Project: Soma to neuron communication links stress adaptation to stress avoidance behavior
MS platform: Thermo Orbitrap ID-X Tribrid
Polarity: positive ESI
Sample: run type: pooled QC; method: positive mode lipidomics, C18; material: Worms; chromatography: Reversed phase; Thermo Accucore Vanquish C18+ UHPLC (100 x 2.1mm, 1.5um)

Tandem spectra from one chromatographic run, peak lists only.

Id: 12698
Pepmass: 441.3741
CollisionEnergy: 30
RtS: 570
mz: [196.2360,80.4717]
intensity: [100,91]

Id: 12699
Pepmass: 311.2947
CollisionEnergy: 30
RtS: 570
mz: [74.6935]
intensity: [100]

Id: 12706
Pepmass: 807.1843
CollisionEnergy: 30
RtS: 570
mz: [184.0733,185.0765,86.0963]
intensity: [100,4,3]

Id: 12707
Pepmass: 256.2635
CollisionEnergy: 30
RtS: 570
mz: [256.2639,143.4533,54.2056,133.6203]
intensity: [100,21,19,18]

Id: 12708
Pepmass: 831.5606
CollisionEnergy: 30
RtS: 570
mz: [184.0732,648.4952,647.4921,146.9823,646.4818,772.4876,290.1446,637.9203,117.0674,246.9893]
intensity: [100,17,15,12,7,6,4,4,4,4]

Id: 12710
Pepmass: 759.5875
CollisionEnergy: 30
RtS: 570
mz: [184.0732,185.0773,186.0777,570.5425,187.0825,361.3905,455.1257,632.7341,82.9144,119.9364,346.2774]
intensity: [100,29,26,8,5,4,4,4,4,4,4]

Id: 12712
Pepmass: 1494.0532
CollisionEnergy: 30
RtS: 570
mz: [184.0734,806.5755,953.1058,601.6385,713.1979,344.3927,309.1874]
intensity: [100,10,5,4,4,4,3]

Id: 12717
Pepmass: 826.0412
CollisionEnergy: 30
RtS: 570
mz: [524.3145,504.3410,184.0730,525.3171,341.1804,505.3497,104.1069,133.0578,398.7982,107.1391,160.8154]
intensity: [100,96,94,29,27,26,24,21,20,20,19]

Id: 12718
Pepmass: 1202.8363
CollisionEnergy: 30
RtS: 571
mz: [184.0735,469.8744,449.1491,634.4598]
intensity: [100,94,85,78]

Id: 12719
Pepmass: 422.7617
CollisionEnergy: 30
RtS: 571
mz: [341.1820,182.9266,109.9292,182.2035,157.0625,70.9640]
intensity: [100,39,39,38,38,34]

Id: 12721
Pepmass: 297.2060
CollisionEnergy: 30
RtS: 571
mz: [143.8699,260.1488,279.8806,283.9852]
intensity: [100,97,96,91]

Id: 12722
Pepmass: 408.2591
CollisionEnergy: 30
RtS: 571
mz: [111.0492,74.0309,374.9280,127.0546]
intensity: [100,89,84,83]

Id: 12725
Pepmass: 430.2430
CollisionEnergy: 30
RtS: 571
mz: [75.3714,50.2736,58.0868,63.9580]
intensity: [100,100,99,82]

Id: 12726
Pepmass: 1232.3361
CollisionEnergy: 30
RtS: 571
mz: [645.4858,646.4903,146.9822,769.4796,828.5517,829.5630,770.4848,195.9087,165.8331,327.7041]
intensity: [100,61,54,40,36,29,25,19,19,16]

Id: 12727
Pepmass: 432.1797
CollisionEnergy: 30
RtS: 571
mz: [263.6021,52.8137,53.0352,133.7424,50.1058]
intensity: [100,98,98,95,83]

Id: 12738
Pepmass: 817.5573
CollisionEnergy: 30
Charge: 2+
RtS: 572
mz: [184.0731,645.4840,646.4900,828.5471,769.4775,524.3182,829.5565,504.3472,806.5675,185.0761,770.4868]
intensity: [100,16,9,8,7,7,4,3,3,3,3]

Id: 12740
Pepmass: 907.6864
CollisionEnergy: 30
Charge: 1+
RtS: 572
mz: [184.0726,118.9677,362.2299,207.8021,127.9834,315.9000]
intensity: [100,24,22,21,21,20]

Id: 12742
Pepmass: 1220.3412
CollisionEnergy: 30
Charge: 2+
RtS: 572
mz: [184.0732,829.5544,646.4938,645.4927,525.3127,524.3068,770.4863,828.5552,771.4905,1538.2117,1701.4680,1772.0144,185.0774,265.7793]
intensity: [100,18,18,16,14,14,12,11,10,9,9,8,8,7]

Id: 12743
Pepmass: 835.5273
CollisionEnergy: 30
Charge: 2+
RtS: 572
mz: [184.0733,524.3145,504.3471,525.3175,185.0772,505.3478,529.0408,376.0959]
intensity: [100,72,66,27,17,17,12,11]

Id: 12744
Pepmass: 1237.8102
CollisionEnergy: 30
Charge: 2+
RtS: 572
mz: [184.0733,524.3171,504.3452,525.3187,363.9841,623.5049,505.3513,806.5808,1951.2976,382.0760,522.2421,797.9454,612.0002,709.3974]
intensity: [100,99,73,24,20,19,17,16,14,13,12,12,11,11]

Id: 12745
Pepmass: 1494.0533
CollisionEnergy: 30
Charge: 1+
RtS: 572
mz: [184.0732,185.0772,806.5667,807.5735,184.0518,169.1666,519.5287,383.6968]
intensity: [100,8,6,5,4,2,2,2]

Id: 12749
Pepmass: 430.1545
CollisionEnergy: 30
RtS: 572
mz: [348.8488,113.8482]
intensity: [100,94]

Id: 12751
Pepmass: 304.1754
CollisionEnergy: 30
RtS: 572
mz: [67.3973,50.5519,279.7006,215.0031,155.2709]
intensity: [100,90,84,79,78]

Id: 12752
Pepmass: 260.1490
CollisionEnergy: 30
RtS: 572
mz: [169.0851,52.0707,87.2810,78.7511,54.2487,120.4286]
intensity: [100,91,89,85,84,82]

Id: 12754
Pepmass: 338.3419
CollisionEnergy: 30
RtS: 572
mz: [175.0385,127.0530,125.5251,118.0379,161.5172]
intensity: [100,85,81,80,80]

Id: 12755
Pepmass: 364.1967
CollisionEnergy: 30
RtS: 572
mz: [236.4374,56.7577,95.2214]
intensity: [100,92,84]

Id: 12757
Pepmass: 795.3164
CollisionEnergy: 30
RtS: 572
mz: [184.0732,185.0767,86.0962]
intensity: [100,5,4]

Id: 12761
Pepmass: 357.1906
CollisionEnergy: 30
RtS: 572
mz: [93.5043,211.6801,342.1421,186.5736,75.0380]
intensity: [100,100,95,94,90]

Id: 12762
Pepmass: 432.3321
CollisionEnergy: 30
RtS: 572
mz: [124.0813,186.1618,172.3775]
intensity: [100,83,80]

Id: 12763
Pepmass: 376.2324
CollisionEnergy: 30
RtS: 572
mz: [240.4120,65.7179,180.5817,348.5715,134.9334]
intensity: [100,87,82,77,76]

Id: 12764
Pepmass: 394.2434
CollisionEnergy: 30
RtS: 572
mz: [313.0144,62.9401,117.0630,119.1604,256.2272,276.7723,87.0314,381.4624,376.1331,95.8991,93.8634,126.8317,72.0927,224.0630]
intensity: [100,97,94,93,93,91,91,91,90,90,90,89,87,87]

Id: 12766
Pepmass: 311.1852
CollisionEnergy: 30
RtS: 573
mz: [236.9530,91.4973,211.5739,160.4920,63.7528]
intensity: [100,97,93,88,87]

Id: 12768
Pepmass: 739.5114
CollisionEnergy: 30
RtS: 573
mz: [277.0459,713.4739,465.5464,101.0190,138.9629,263.1674]
intensity: [100,93,92,86,74,71]

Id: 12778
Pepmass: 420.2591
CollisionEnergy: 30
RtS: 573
mz: [214.7449,354.6923,147.3045,62.1515]
intensity: [100,95,90,77]

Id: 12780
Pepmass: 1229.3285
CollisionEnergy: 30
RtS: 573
mz: [524.3146,504.3481,505.3487,826.0383,198.0895,825.5596,175.1194]
intensity: [100,72,60,37,34,34,25]

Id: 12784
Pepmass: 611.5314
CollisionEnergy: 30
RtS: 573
mz: [293.8067,201.0456,540.2497,275.7626]
intensity: [100,97,84,79]

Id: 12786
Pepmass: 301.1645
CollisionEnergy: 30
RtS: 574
mz: [218.8404,84.2074,190.6778,94.9327,105.8314,52.6747,68.1863,152.5612,55.9206,55.5193,66.2218]
intensity: [100,88,88,86,85,84,82,79,76,74,74]

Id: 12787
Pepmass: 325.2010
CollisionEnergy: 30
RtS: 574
mz: [311.6625,71.0271,116.0536,268.2099]
intensity: [100,95,84,82]

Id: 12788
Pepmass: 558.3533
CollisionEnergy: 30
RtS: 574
mz: [170.0937,347.7254,512.1549,269.7732]
intensity: [100,99,99,90]

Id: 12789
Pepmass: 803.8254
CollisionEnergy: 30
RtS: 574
mz: [146.9816,621.4835,184.0728,745.4829,86.0964,599.5010,594.8764,620.4821,475.4910,109.0703,291.9603,534.0796,602.2859,605.3011]
intensity: [100,90,84,33,31,20,12,12,12,12,12,11,11,11]

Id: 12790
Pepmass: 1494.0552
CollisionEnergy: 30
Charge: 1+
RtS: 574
mz: [184.0731,185.0766,807.5881,323.3835,1026.2690,725.8420,418.0556,381.7916,224.1560]
intensity: [100,12,6,4,4,3,3,3,3]

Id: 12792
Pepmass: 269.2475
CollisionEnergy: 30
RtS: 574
mz: [156.8068,62.9243,55.0632,74.8993]
intensity: [100,85,84,80]

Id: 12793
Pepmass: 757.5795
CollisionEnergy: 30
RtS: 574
mz: [184.0732,185.0764,86.0963]
intensity: [100,13,3]

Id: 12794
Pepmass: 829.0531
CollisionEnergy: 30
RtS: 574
mz: [645.4850,146.9816,646.4886,769.4775,770.4803,623.5024,339.2891,624.5067,487.2223,95.0853,467.2539,184.0734]
intensity: [100,66,43,27,13,10,6,4,4,3,2,2]

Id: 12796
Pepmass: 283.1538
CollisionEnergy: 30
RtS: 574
mz: [65.2159,77.3910,108.2062,151.2765,110.3482,60.2752]
intensity: [100,92,91,90,90,87]

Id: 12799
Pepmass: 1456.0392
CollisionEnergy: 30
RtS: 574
mz: [184.0731,212.0775,630.0788,1408.0529,991.0746,806.5679,669.1198,337.4025,596.8881]
intensity: [100,6,6,6,6,5,5,5,5]

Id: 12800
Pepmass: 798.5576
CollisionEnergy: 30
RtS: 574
mz: [184.0735,274.0307,322.1996,392.1912]
intensity: [100,23,21,21]

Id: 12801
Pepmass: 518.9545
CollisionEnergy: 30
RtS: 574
mz: [79.7337,151.6664,99.4741]
intensity: [100,80,75]

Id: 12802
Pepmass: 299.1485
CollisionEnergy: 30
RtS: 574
mz: [277.1058,105.9285,279.0069,150.1516,193.2433,107.9606,111.0986,64.0382,64.9403,269.1624,120.9088,256.2411,61.9533,100.9687]
intensity: [100,83,81,81,80,78,77,77,77,76,76,76,73,72]

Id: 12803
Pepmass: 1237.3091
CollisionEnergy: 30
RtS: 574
mz: [524.3156,184.0727,504.3430,363.9858,710.4360]
intensity: [100,88,41,22,18]

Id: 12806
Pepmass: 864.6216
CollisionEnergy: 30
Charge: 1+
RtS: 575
mz: [184.0732,806.5700]
intensity: [100,5]

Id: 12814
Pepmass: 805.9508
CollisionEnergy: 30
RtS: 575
mz: [184.0733,86.0963]
intensity: [100,3]

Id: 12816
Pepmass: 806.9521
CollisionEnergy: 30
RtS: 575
mz: [184.0733,185.0765,86.0963]
intensity: [100,3,3]

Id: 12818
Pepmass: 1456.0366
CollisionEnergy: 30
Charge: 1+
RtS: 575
mz: [184.0732,351.3959,238.8792,332.8654,297.2497,338.1547,691.4594]
intensity: [100,7,6,6,6,6,5]

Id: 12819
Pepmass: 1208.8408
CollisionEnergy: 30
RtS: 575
mz: [184.0729,146.9820,645.4869,524.3134,621.4885,923.3769,828.5350,708.5388,703.8283,1128.3755]
intensity: [100,20,19,12,10,10,9,8,8,8]

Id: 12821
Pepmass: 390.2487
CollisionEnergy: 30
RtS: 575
mz: [149.0232,92.8690,243.9392,300.3738,148.0008]
intensity: [100,19,17,17,16]

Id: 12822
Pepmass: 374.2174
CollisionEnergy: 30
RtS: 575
mz: [270.8201,326.7761,252.1533,178.8840]
intensity: [100,84,77,72]

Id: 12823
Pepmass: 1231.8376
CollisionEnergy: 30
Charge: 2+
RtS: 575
mz: [645.4868,828.5480,769.4698,646.4907,829.5602,770.4858,184.0735,228.9062,682.5346]
intensity: [100,82,51,43,26,23,11,10,10]

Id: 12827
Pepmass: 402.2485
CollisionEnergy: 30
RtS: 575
mz: [101.9768,184.9733,175.9790]
intensity: [100,99,86]

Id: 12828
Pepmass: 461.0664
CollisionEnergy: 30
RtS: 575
mz: [159.0649,383.3194,289.6202,81.8764,214.2950,64.1586]
intensity: [100,98,95,93,89,82]
